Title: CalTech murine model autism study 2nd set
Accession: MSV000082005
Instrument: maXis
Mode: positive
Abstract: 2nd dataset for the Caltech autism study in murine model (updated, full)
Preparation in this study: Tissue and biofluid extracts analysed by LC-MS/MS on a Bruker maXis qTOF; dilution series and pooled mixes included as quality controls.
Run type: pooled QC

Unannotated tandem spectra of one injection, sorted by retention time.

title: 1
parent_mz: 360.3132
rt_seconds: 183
data:
  - [360.312, 9999]
  - [270.284, 2754]
  - [261.087, 2275]
  - [133.065, 1587]
  - [203.061, 1288]
  - [341.249, 1257]
  - [192.022, 1167]
  - [284.168, 1167]
  - [209.119, 1138]
  - [285.073, 1078]
  - [358.279, 1078]
  - [222.068, 1018]
  - [171.107, 988]
  - [199.035, 958]
  - [328.156, 958]
  - [258.965, 898]
  - [179.147, 868]
  - [202.109, 868]
  - [327.129, 868]
  - [144.098, 839]
  - [339.096, 839]
  - [127.113, 808]
  - [212.242, 808]
  - [327.070, 808]
  - [345.286, 808]
  - [183.019, 778]
  - [187.135, 778]
  - [213.084, 778]
  - [235.149, 778]
  - [259.175, 778]
  - [358.237, 778]
  - [82.065, 748]
  - [117.055, 748]
  - [192.992, 748]
  - [235.208, 748]
  - [344.316, 748]

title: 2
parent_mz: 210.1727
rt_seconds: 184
data:
  - [100.099, 9999]
  - [186.090, 1379]
  - [175.033, 1337]
  - [191.030, 1250]
  - [165.137, 1164]
  - [169.990, 1120]
  - [101.098, 1034]
  - [136.109, 1034]
  - [100.989, 948]
  - [195.096, 905]
  - [191.942, 862]
  - [146.999, 560]
  - [165.958, 474]

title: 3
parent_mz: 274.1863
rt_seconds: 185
data:
  - [274.185, 9999]
  - [228.176, 1387]
  - [170.196, 1061]
  - [257.156, 770]
  - [126.973, 651]
  - [93.069, 599]
  - [153.053, 582]
  - [83.022, 548]
  - [215.026, 548]
  - [263.079, 548]
  - [76.021, 531]
  - [198.051, 531]
  - [190.073, 514]
  - [259.121, 479]
  - [235.172, 462]
  - [168.137, 445]
  - [256.073, 445]
  - [256.141, 445]
  - [258.163, 445]
  - [82.027, 428]
  - [203.996, 394]
  - [217.983, 394]
  - [137.062, 377]
  - [145.062, 377]
  - [168.168, 377]
  - [86.990, 359]
  - [115.053, 359]
  - [194.999, 359]
  - [254.084, 359]
  - [271.163, 342]
  - [226.999, 325]
  - [230.178, 325]
  - [95.047, 308]
  - [202.997, 308]
  - [81.069, 274]
  - [233.998, 274]

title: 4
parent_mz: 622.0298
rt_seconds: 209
data:
  - [622.030, 9999]
  - [310.180, 1063]
  - [393.968, 906]
  - [558.016, 719]
  - [540.007, 687]
  - [329.962, 552]
  - [311.181, 511]
  - [514.721, 511]
  - [309.961, 458]
  - [413.985, 438]
  - [247.928, 417]
  - [371.961, 406]
  - [261.119, 375]
  - [331.981, 365]
  - [333.320, 365]
  - [457.985, 365]
  - [477.983, 365]
  - [507.014, 365]
  - [619.307, 354]
  - [511.000, 344]
  - [537.467, 344]
  - [568.297, 344]
  - [443.717, 333]
  - [151.969, 323]
  - [227.905, 323]
  - [347.993, 323]
  - [475.992, 323]
  - [142.024, 312]
  - [360.248, 312]
  - [482.179, 312]
  - [397.985, 302]
  - [583.341, 302]
  - [152.171, 292]
  - [230.194, 292]
  - [403.179, 292]
  - [125.994, 281]

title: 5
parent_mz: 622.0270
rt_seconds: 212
data:
  - [622.029, 9999]
  - [540.008, 1034]
  - [413.978, 949]
  - [455.995, 912]
  - [184.072, 693]
  - [287.957, 608]
  - [619.472, 596]
  - [250.917, 535]
  - [537.962, 511]
  - [353.958, 487]
  - [558.043, 475]
  - [210.075, 462]
  - [104.114, 450]
  - [168.046, 450]
  - [234.955, 450]
  - [333.958, 450]
  - [393.972, 450]
  - [83.087, 426]
  - [336.944, 413]
  - [120.079, 402]
  - [262.149, 402]
  - [564.331, 402]
  - [87.057, 389]
  - [246.924, 389]
  - [432.971, 389]
  - [206.156, 365]
  - [225.090, 365]
  - [477.986, 365]
  - [292.985, 353]
  - [270.922, 341]
  - [274.940, 341]
  - [456.212, 328]
  - [501.037, 328]
  - [600.001, 328]
  - [215.124, 316]
  - [215.155, 304]

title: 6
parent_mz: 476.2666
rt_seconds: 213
data:
  - [119.087, 9999]
  - [415.211, 4209]
  - [135.080, 2048]
  - [473.743, 1484]
  - [406.709, 1290]
  - [474.243, 1258]
  - [281.138, 1225]
  - [136.084, 1161]
  - [184.082, 1129]
  - [416.214, 1081]
  - [276.144, 1000]
  - [240.102, 919]
  - [91.040, 887]
  - [107.091, 839]
  - [129.055, 823]
  - [431.215, 693]
  - [315.183, 677]
  - [265.121, 661]
  - [426.897, 661]
  - [120.095, 629]
  - [301.167, 613]
  - [367.150, 613]
  - [314.977, 581]
  - [327.216, 581]
  - [178.053, 565]
  - [303.961, 565]
  - [437.198, 548]
  - [339.669, 532]
  - [405.100, 532]
  - [474.728, 532]
  - [118.837, 516]
  - [372.119, 516]
  - [443.099, 516]
  - [474.326, 500]
  - [245.027, 484]
  - [417.219, 484]

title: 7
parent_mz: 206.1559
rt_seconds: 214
data:
  - [206.158, 9999]
  - [158.098, 2304]
  - [200.996, 2043]
  - [132.082, 1913]
  - [191.093, 1522]
  - [187.119, 1434]
  - [146.102, 1391]
  - [146.957, 1305]
  - [188.145, 1087]
  - [191.061, 1087]
  - [116.992, 1000]
  - [196.117, 1000]
  - [181.014, 956]
  - [145.092, 826]
  - [159.105, 826]
  - [93.061, 782]
  - [162.009, 782]
  - [176.995, 782]
  - [146.059, 739]
  - [147.098, 522]

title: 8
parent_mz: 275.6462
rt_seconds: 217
data:
  - [83.084, 9999]
  - [274.017, 8905]
  - [240.099, 7812]
  - [186.937, 7655]
  - [124.995, 7499]
  - [256.005, 6874]
  - [214.944, 6562]
  - [230.119, 5937]
  - [244.074, 5781]
  - [230.957, 5468]
  - [212.109, 5000]
  - [153.000, 4843]
  - [162.107, 4843]
  - [218.154, 4843]
  - [251.109, 4843]
  - [260.992, 4531]
  - [194.111, 4375]
  - [252.187, 4375]
  - [184.047, 4218]
  - [233.126, 4218]
  - [205.028, 4062]
  - [184.071, 3906]
  - [254.996, 3906]
  - [135.119, 3750]
  - [229.057, 3750]
  - [256.136, 3750]
  - [86.063, 3593]
  - [169.105, 3593]
  - [207.067, 3593]
  - [215.157, 3593]
  - [219.054, 3593]
  - [274.105, 3593]
  - [137.133, 3437]
  - [226.941, 3437]
  - [250.153, 3437]
  - [258.968, 3437]

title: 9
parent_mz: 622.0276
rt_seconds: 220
data:
  - [622.031, 9999]
  - [361.276, 7031]
  - [362.280, 1921]
  - [540.008, 853]
  - [173.017, 843]
  - [331.961, 750]
  - [287.234, 545]
  - [107.087, 483]
  - [475.995, 452]
  - [494.319, 452]
  - [189.163, 431]
  - [478.000, 421]
  - [525.691, 401]
  - [532.771, 391]
  - [109.030, 380]
  - [333.247, 380]
  - [309.368, 370]
  - [214.773, 360]
  - [612.397, 360]
  - [173.144, 349]
  - [223.005, 349]
  - [285.964, 349]
  - [289.263, 349]
  - [441.250, 349]
  - [331.115, 339]
  - [155.012, 329]
  - [517.167, 329]
  - [604.319, 329]
  - [109.068, 319]
  - [135.071, 319]
  - [292.196, 319]
  - [335.055, 319]
  - [413.981, 319]
  - [620.322, 319]
  - [119.090, 308]
  - [123.079, 308]

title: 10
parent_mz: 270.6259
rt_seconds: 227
data:
  - [136.933, 9999]
  - [228.980, 8168]
  - [241.150, 6991]
  - [172.951, 6469]
  - [118.920, 2942]
  - [240.103, 2876]
  - [250.883, 2876]
  - [267.115, 2680]
  - [210.967, 2614]
  - [213.211, 2091]
  - [254.264, 2091]
  - [246.158, 2026]
  - [129.071, 1960]
  - [190.969, 1960]
  - [232.034, 1960]
  - [109.101, 1896]
  - [232.244, 1896]
  - [137.009, 1830]
  - [187.002, 1765]
  - [177.129, 1634]
  - [227.133, 1503]
  - [264.109, 1503]
  - [214.160, 1438]
  - [254.296, 1438]
  - [198.971, 1372]
  - [259.014, 1372]
  - [192.954, 1307]
  - [222.224, 1307]

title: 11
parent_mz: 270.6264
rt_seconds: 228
data:
  - [241.146, 9999]
  - [154.944, 9784]
  - [190.964, 9032]
  - [118.921, 6879]
  - [172.956, 6772]
  - [224.116, 5483]
  - [228.981, 4731]
  - [254.301, 4087]
  - [148.032, 3872]
  - [191.969, 3225]
  - [136.933, 3117]
  - [165.017, 3117]
  - [211.044, 3010]
  - [191.024, 2795]
  - [212.985, 2795]
  - [208.979, 2580]
  - [219.214, 2580]
  - [156.112, 2473]
  - [242.146, 2473]
  - [150.133, 2365]
  - [255.290, 2258]
  - [179.042, 2151]
  - [186.131, 2151]
  - [209.027, 2151]
  - [214.157, 2151]
  - [213.036, 2043]
  - [176.976, 1936]
  - [210.097, 1936]
  - [211.096, 1936]

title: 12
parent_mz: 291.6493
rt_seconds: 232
data:
  - [104.109, 9999]
  - [184.077, 9091]
  - [172.955, 5454]
  - [91.056, 4848]
  - [118.921, 4848]
  - [198.969, 4443]
  - [266.029, 4140]
  - [283.154, 4140]
  - [138.110, 3838]
  - [240.966, 3635]
  - [251.833, 3635]
  - [86.093, 3535]
  - [211.102, 3332]
  - [233.095, 3332]
  - [272.196, 3232]
  - [83.046, 3132]
  - [158.044, 3132]
  - [85.027, 3029]
  - [210.968, 3029]
  - [228.948, 3029]
  - [200.973, 2929]
  - [117.069, 2827]
  - [138.008, 2827]
  - [138.924, 2827]
  - [258.047, 2827]
  - [112.988, 2727]
  - [216.946, 2727]
  - [139.033, 2627]

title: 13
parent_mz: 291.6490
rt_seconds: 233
data:
  - [228.980, 9999]
  - [216.985, 7270]
  - [136.932, 6362]
  - [131.005, 5048]
  - [104.109, 4646]
  - [163.117, 3535]
  - [183.096, 3535]
  - [184.071, 3535]
  - [255.013, 3535]
  - [271.081, 3435]
  - [105.072, 3232]
  - [228.144, 3132]
  - [196.041, 3029]
  - [277.052, 3029]
  - [283.956, 3029]
  - [85.104, 2827]
  - [198.970, 2827]
  - [267.027, 2827]
  - [109.101, 2727]
  - [167.027, 2727]
  - [216.944, 2727]
  - [231.980, 2727]
  - [258.051, 2727]
  - [169.981, 2627]
  - [235.055, 2627]
  - [102.971, 2524]
  - [191.077, 2524]
  - [210.965, 2524]
  - [117.067, 2424]
  - [192.962, 2424]
  - [199.976, 2424]
  - [96.088, 2221]
  - [190.963, 2221]

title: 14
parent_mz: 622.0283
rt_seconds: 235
data:
  - [622.031, 9999]
  - [540.010, 1595]
  - [184.074, 1251]
  - [477.984, 1197]
  - [125.995, 715]
  - [104.112, 701]
  - [274.934, 633]
  - [243.020, 619]
  - [267.943, 550]
  - [269.941, 550]
  - [393.986, 536]
  - [475.989, 536]
  - [500.180, 523]
  - [397.074, 509]
  - [290.914, 495]
  - [335.120, 482]
  - [361.272, 482]
  - [368.260, 467]
  - [93.070, 454]
  - [186.032, 454]
  - [215.994, 454]
  - [351.966, 426]
  - [164.961, 413]
  - [312.998, 413]
  - [490.733, 413]
  - [558.013, 413]
  - [373.966, 399]
  - [465.044, 399]
  - [495.268, 399]
  - [521.187, 399]
  - [546.952, 399]
  - [200.003, 385]
  - [269.222, 385]
  - [455.990, 385]
  - [548.117, 385]
  - [152.058, 371]

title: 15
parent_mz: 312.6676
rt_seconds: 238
data:
  - [296.299, 9999]
  - [240.108, 4677]
  - [184.074, 3977]
  - [281.165, 2573]
  - [272.023, 1930]
  - [131.979, 1871]
  - [219.990, 1871]
  - [180.987, 1754]
  - [269.837, 1695]
  - [149.022, 1578]
  - [231.050, 1578]
  - [256.005, 1578]
  - [258.994, 1578]
  - [277.156, 1578]
  - [255.237, 1521]
  - [268.815, 1521]
  - [297.305, 1462]
  - [141.095, 1404]
  - [150.137, 1345]
  - [306.169, 1345]
  - [221.039, 1286]
  - [297.262, 1286]
  - [162.140, 1228]
  - [88.036, 1169]
  - [276.862, 1169]
  - [299.214, 1169]
  - [131.086, 1111]
  - [207.145, 1111]
  - [246.999, 1111]
  - [123.120, 1053]
  - [192.956, 1053]
  - [154.946, 994]
  - [180.961, 994]
  - [248.896, 994]
  - [295.229, 994]

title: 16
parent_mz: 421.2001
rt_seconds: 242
data:
  - [421.202, 9999]
  - [419.311, 1736]
  - [132.077, 557]
  - [223.934, 518]
  - [419.218, 505]
  - [353.204, 492]
  - [132.043, 479]
  - [306.169, 479]
  - [296.012, 440]
  - [409.277, 440]
  - [286.118, 428]
  - [314.094, 428]
  - [292.099, 414]
  - [237.087, 402]
  - [362.242, 376]
  - [399.779, 376]
  - [238.935, 363]
  - [303.943, 363]
  - [147.071, 350]
  - [369.283, 350]
  - [189.008, 337]
  - [363.320, 337]
  - [115.020, 324]
  - [171.116, 324]
  - [199.146, 311]
  - [393.179, 311]
  - [408.782, 298]
  - [398.222, 285]
  - [133.084, 272]
  - [185.096, 272]
  - [193.172, 272]
  - [248.919, 272]
  - [313.256, 272]
  - [343.222, 272]
  - [347.180, 272]
  - [349.806, 272]

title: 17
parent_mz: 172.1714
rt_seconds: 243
data:
  - [172.170, 9999]
  - [151.997, 1021]
  - [97.060, 871]
  - [154.969, 841]
  - [149.996, 751]
  - [131.996, 660]
  - [84.956, 420]
  - [154.947, 420]

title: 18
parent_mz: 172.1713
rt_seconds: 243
data:
  - [172.172, 9999]
  - [84.083, 1649]
  - [132.004, 1625]
  - [150.009, 1396]
  - [131.933, 1371]
  - [151.971, 812]
  - [167.956, 812]
  - [165.013, 762]
  - [148.050, 710]
  - [166.013, 660]
  - [136.957, 533]

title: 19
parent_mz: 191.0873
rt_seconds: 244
data:
  - [191.087, 9999]
  - [189.073, 3596]
  - [177.012, 1369]
  - [164.993, 1130]
  - [180.103, 925]
  - [165.068, 890]
  - [164.051, 822]
  - [144.983, 753]
  - [139.983, 616]
  - [161.988, 514]

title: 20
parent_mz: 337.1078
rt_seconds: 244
data:
  - [337.105, 9999]
  - [190.091, 2065]
  - [95.087, 1597]
  - [198.967, 1503]
  - [316.892, 1503]
  - [214.170, 1409]
  - [239.031, 1409]
  - [315.176, 1409]
  - [272.026, 1315]
  - [329.977, 1315]
  - [154.066, 1267]
  - [205.129, 1267]
  - [275.203, 1267]
  - [158.932, 1174]
  - [296.959, 1174]
  - [162.947, 1127]
  - [232.003, 1127]
  - [286.158, 1127]
  - [219.217, 1080]
  - [133.063, 1033]
  - [107.081, 986]
  - [317.183, 939]
  - [279.226, 845]
  - [332.136, 845]
  - [318.960, 657]
  - [153.128, 563]
  - [159.117, 516]

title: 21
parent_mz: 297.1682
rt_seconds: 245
data:
  - [277.154, 9999]
  - [256.004, 9755]
  - [274.015, 9633]
  - [184.077, 8900]
  - [131.005, 8656]
  - [239.245, 8046]
  - [214.938, 7319]
  - [293.153, 6952]
  - [83.084, 6342]
  - [188.924, 6098]
  - [257.971, 5976]
  - [162.951, 5854]
  - [196.934, 5854]
  - [270.967, 5488]
  - [211.975, 5244]
  - [294.140, 5244]
  - [295.190, 5122]
  - [85.087, 4877]
  - [267.998, 4877]
  - [257.202, 4389]
  - [277.003, 4389]
  - [184.007, 4267]
  - [246.996, 4267]
  - [261.825, 4267]
  - [282.288, 4267]
  - [84.091, 4145]
  - [165.023, 4145]
  - [237.127, 4023]
  - [194.042, 3901]
  - [276.774, 3779]
  - [240.111, 3659]
  - [286.165, 3659]
  - [95.087, 3537]
  - [136.932, 3537]

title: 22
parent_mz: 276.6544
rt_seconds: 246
data:
  - [104.108, 9999]
  - [274.019, 5848]
  - [180.954, 5566]
  - [167.047, 5377]
  - [184.070, 4526]
  - [240.100, 4340]
  - [256.010, 3678]
  - [125.004, 3585]
  - [118.921, 3489]
  - [81.069, 3113]
  - [112.992, 3113]
  - [268.158, 3018]
  - [261.224, 2924]
  - [84.085, 2829]
  - [238.002, 2829]
  - [246.994, 2546]
  - [223.146, 2452]
  - [196.922, 2357]
  - [235.990, 2170]
  - [180.910, 1981]

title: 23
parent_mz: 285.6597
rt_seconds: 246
data:
  - [277.155, 9999]
  - [184.072, 6391]
  - [180.959, 4978]
  - [228.980, 3835]
  - [167.044, 3515]
  - [210.972, 3195]
  - [125.001, 2922]
  - [276.867, 2922]
  - [154.943, 2693]
  - [267.890, 2693]
  - [104.111, 2649]
  - [95.085, 2602]
  - [279.808, 2009]
  - [270.200, 1918]
  - [136.933, 1734]
  - [216.983, 1644]
  - [240.134, 1553]
  - [280.206, 1553]
  - [267.818, 1506]
  - [276.810, 1506]
  - [85.101, 1369]
  - [198.229, 1369]
  - [244.262, 1369]
  - [158.097, 1324]
  - [158.041, 1233]
  - [199.985, 1233]
  - [226.016, 1233]
  - [267.230, 1141]

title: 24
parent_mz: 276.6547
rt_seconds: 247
data:
  - [216.980, 9999]
  - [275.132, 9813]
  - [184.079, 8886]
  - [116.985, 7592]
  - [125.004, 7592]
  - [162.948, 7035]
  - [221.121, 6113]
  - [139.032, 5742]
  - [120.928, 5556]
  - [195.912, 5556]
  - [267.819, 5371]
  - [210.979, 5185]
  - [191.151, 5000]
  - [95.085, 4814]
  - [190.962, 4443]
  - [220.976, 4443]
  - [86.097, 4074]
  - [111.083, 4074]
  - [165.165, 4074]
  - [104.110, 3889]
  - [118.921, 3889]
  - [185.076, 3889]
  - [240.098, 3703]
  - [274.007, 3703]
  - [136.934, 3518]
  - [158.046, 3518]
  - [235.157, 3518]

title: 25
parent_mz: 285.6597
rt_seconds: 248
data:
  - [270.188, 9999]
  - [198.127, 6313]
  - [277.153, 5297]
  - [226.125, 4978]
  - [242.196, 3271]
  - [136.930, 2766]
  - [172.953, 2489]
  - [272.169, 2120]
  - [146.099, 1889]
  - [282.769, 1843]
  - [163.982, 1797]
  - [277.023, 1752]
  - [284.141, 1752]
  - [212.112, 1567]
  - [112.976, 1521]
  - [167.047, 1521]
  - [226.218, 1474]
  - [242.161, 1428]
  - [251.787, 1428]
  - [252.104, 1428]
  - [147.112, 1244]
  - [157.091, 1244]
  - [210.971, 1198]
  - [212.148, 1198]
  - [253.082, 1198]
  - [200.150, 1152]
  - [184.079, 1106]
  - [215.165, 1106]
  - [272.708, 1106]

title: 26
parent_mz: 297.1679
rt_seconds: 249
data:
  - [257.151, 9999]
  - [239.237, 9106]
  - [275.169, 6069]
  - [277.164, 5981]
  - [281.158, 5981]
  - [256.002, 5624]
  - [235.180, 4909]
  - [236.171, 4553]
  - [295.192, 4553]
  - [184.075, 4465]
  - [279.184, 4196]
  - [293.173, 4106]
  - [86.100, 3928]
  - [279.241, 3393]
  - [262.225, 3303]
  - [166.034, 3215]
  - [274.014, 3215]
  - [202.826, 3034]
  - [258.005, 3034]
  - [254.249, 2946]
  - [277.131, 2946]
  - [267.880, 2856]
  - [182.163, 2768]
  - [196.924, 2768]
  - [118.924, 2590]
  - [189.006, 2590]
  - [191.112, 2590]
  - [286.152, 2590]
  - [228.981, 2500]
  - [137.138, 2411]
  - [148.014, 2411]
  - [175.033, 2411]
  - [193.061, 2411]
  - [229.937, 2322]
  - [244.029, 2322]
  - [209.122, 2142]

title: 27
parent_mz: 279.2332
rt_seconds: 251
data:
  - [279.234, 9999]
  - [95.085, 1586]
  - [184.074, 1498]
  - [172.951, 1344]
  - [81.069, 1278]
  - [135.082, 1233]
  - [123.122, 1211]
  - [240.098, 991]
  - [109.101, 793]
  - [210.097, 771]
  - [228.984, 749]
  - [181.113, 727]
  - [258.047, 727]
  - [231.937, 683]
  - [198.967, 661]
  - [258.225, 661]
  - [267.104, 639]
  - [139.033, 595]
  - [196.149, 573]
  - [130.998, 550]
  - [150.098, 550]
  - [148.120, 529]
  - [195.135, 529]
  - [251.081, 529]
  - [137.132, 507]
  - [179.152, 507]
  - [214.171, 507]
  - [249.106, 507]
  - [121.024, 485]
  - [190.971, 485]
  - [209.147, 485]
  - [237.130, 463]
  - [77.951, 441]
  - [177.134, 441]
  - [269.934, 418]

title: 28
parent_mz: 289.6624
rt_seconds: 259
data:
  - [240.101, 9999]
  - [148.114, 7426]
  - [184.075, 5341]
  - [146.097, 5292]
  - [125.000, 3884]
  - [214.943, 2961]
  - [256.005, 2622]
  - [148.091, 2475]
  - [272.202, 2136]
  - [176.075, 1990]
  - [270.966, 1990]
  - [184.114, 1893]
  - [223.933, 1699]
  - [273.199, 1650]
  - [279.188, 1650]
  - [163.145, 1601]
  - [196.937, 1601]
  - [206.931, 1601]
  - [284.040, 1601]
  - [267.152, 1554]
  - [172.953, 1505]
  - [196.915, 1505]
  - [262.151, 1505]
  - [235.201, 1456]
  - [274.017, 1456]
  - [240.026, 1311]
  - [275.819, 1311]
  - [153.094, 1262]
  - [244.204, 1262]
  - [272.016, 1262]
  - [280.133, 1262]
  - [281.158, 1262]

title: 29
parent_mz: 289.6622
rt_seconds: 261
data:
  - [240.100, 9999]
  - [184.072, 3796]
  - [164.108, 2917]
  - [277.193, 2268]
  - [272.036, 2221]
  - [193.929, 1852]
  - [272.196, 1759]
  - [196.998, 1712]
  - [209.047, 1620]
  - [185.013, 1528]
  - [239.241, 1528]
  - [118.920, 1435]
  - [220.162, 1435]
  - [224.004, 1435]
  - [225.074, 1435]
  - [121.102, 1343]
  - [238.001, 1343]
  - [261.128, 1343]
  - [135.121, 1296]
  - [161.132, 1296]
  - [270.199, 1296]
  - [147.080, 1250]
  - [202.159, 1250]
  - [79.055, 1203]
  - [178.922, 1203]
  - [217.195, 1203]
  - [255.033, 1203]
  - [193.004, 1157]
  - [273.185, 1111]
  - [284.030, 1111]

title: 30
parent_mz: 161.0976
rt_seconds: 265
data:
  - [161.098, 9999]
  - [143.083, 1568]
  - [144.996, 1372]
  - [133.105, 1177]
  - [133.962, 1127]
  - [102.949, 1030]
  - [117.981, 931]
  - [147.078, 833]
  - [132.048, 735]
  - [119.954, 539]
